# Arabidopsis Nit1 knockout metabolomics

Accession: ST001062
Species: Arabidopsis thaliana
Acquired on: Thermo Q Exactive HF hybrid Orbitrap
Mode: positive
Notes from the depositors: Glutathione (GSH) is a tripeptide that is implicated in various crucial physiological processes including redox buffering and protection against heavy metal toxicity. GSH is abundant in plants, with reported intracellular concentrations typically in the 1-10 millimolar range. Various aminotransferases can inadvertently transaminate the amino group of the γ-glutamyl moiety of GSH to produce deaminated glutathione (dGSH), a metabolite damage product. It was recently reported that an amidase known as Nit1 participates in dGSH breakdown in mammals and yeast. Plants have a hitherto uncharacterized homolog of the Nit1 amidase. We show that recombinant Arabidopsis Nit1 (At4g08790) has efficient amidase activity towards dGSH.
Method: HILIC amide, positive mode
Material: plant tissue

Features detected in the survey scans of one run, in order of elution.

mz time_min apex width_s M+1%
293.234 9.50 8.0e5 4 -
243.027 9.50 7.1e5 3 -
244.093 9.52 4.2e6 3 10
115.087 9.53 3.1e6 5 7
74.097 9.53 2.8e6 3 -
316.164 9.53 6.2e5 2 -
146.165 9.54 4.7e6 4 -
118.086 9.54 3.2e6 4 -
70.065 9.54 7.2e5 3 -
203.103 9.55 3.6e6 3 8
216.207 9.55 9.0e5 8 14
158.027 9.56 5.4e6 18 -
216.095 9.56 5.8e5 32 -
74.097 9.57 2.9e6 3 -
301.224 9.57 1.3e6 5 17
264.192 9.57 1.1e6 2 12
118.065 9.58 1.8e6 5 -
204.134 9.59 1.6e6 2 10
293.182 9.59 1.1e6 5 15
218.072 9.62 1.0e6 3 21
276.167 9.62 8.6e5 2 -
74.097 9.63 3.2e6 2 -
260.053 9.63 1.5e6 3 12
90.055 9.63 7.8e5 12 -
106.050 9.63 7.5e5 9 -
146.165 9.63 5.4e6 7 -
102.055 9.63 2.0e6 12 -
250.094 9.63 7.6e5 3 -
304.187 9.64 1.2e6 2 13
365.106 9.65 1.5e6 2 14
360.150 9.65 1.2e6 3 14
298.097 9.65 5.7e5 4 -
296.030 9.66 8.0e5 3 -
259.148 9.66 6.7e5 23 -
262.104 9.67 1.1e6 2 -
211.064 9.69 1.4e6 3 15
184.986 9.69 6.8e5 11 -
118.086 9.70 3.4e6 4 -
302.117 9.70 6.6e5 3 13
74.097 9.71 3.1e6 6 -
204.134 9.71 6.3e5 3 -
251.160 9.73 5.6e5 4 13
337.172 9.73 7.7e5 5 15
293.117 9.74 5.5e5 3 -
118.065 9.75 1.7e6 5 -
84.045 9.75 1.5e6 1 -
424.103 9.75 1.3e6 2 16
289.162 9.75 5.8e5 3 -
88.076 9.76 5.4e6 12 -
130.050 9.76 4.8e6 16 -
118.086 9.76 3.6e6 5 -
147.077 9.76 1.7e6 22 -
61.040 9.76 9.1e5 52 -
102.128 9.76 8.5e5 27 -
106.050 9.76 7.4e5 6 -
276.156 9.76 6.4e5 5 -
233.186 9.76 6.4e5 17 -
279.155 9.76 6.1e5 4 16
402.161 9.76 6.0e5 3 -
309.229 9.76 5.7e5 3 16
374.130 9.76 3.4e6 3 13
379.085 9.76 2.0e6 3 12
191.122 9.76 7.9e5 19 -
277.140 9.77 1.5e6 2 12
304.151 9.78 3.3e6 5 -
524.099 9.78 1.4e6 1 -
243.218 9.79 6.7e5 4 -
74.097 9.80 2.8e6 15 -
214.102 9.80 7.5e5 15 -
129.139 9.81 3.6e6 3 12
94.546 9.81 2.8e6 5 -
380.993 9.81 2.8e6 5 40
203.223 9.81 2.5e6 12 13
151.030 9.81 2.4e6 6 -
151.028 9.81 2.3e6 2 -
231.218 9.81 1.8e6 3 12
160.181 9.81 1.6e6 3 -
141.051 9.81 1.4e6 5 -
584.893 9.81 1.1e6 5 -
539.934 9.81 9.5e5 6 -
112.112 9.81 9.0e5 3 -
359.975 9.81 7.1e5 6 -
171.044 9.82 3.3e6 8 -
73.532 9.82 2.5e6 5 -
382.929 9.82 1.1e6 6 -
451.950 9.82 1.1e6 5 -
537.936 9.82 1.0e6 5 -
66.252 9.82 9.3e5 7 -
297.944 9.82 7.7e5 6 -
384.926 9.82 6.9e5 4 -
377.534 9.82 6.3e5 2 74
91.542 9.83 5.2e6 7 -
356.981 9.83 5.0e6 7 -
338.971 9.83 4.3e6 7 -
83.038 9.83 4.0e6 5 -
82.014 9.83 4.0e6 8 -
339.967 9.83 3.8e6 7 29
200.973 9.83 3.2e6 4 -
314.954 9.83 2.8e6 6 -
218.984 9.83 2.6e6 4 27
